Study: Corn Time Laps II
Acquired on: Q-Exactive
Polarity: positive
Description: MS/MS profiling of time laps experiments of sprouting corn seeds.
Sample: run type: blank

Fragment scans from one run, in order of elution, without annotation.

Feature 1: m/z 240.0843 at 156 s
240.083 = 21%
172.097 = 100%
158.081 = 30%
87.044 = 70%

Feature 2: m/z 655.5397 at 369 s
655.539 = 100%
399.298 = 21%
373.282 = 21%
169.108 = 2%
95.063 = 2%

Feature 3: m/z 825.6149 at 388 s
787.847 = 5%
757.465 = 11%
504.352 = 6%
501.050 = 6%
464.296 = 9%
352.176 = 100%
334.165 = 92%
316.155 = 9%
306.168 = 13%
305.044 = 6%
288.158 = 39%
270.150 = 22%
263.257 = 7%
262.252 = 22%
260.163 = 7%
243.138 = 8%
242.154 = 22%
147.143 = 5%

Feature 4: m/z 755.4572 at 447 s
755.459 = 100%
626.526 = 4%
493.425 = 2%
475.220 = 21%
453.237 = 14%
377.437 = 3%
329.134 = 3%
325.211 = 27%
262.241 = 3%
196.994 = 5%
156.964 = 21%
124.938 = 4%
102.051 = 2%
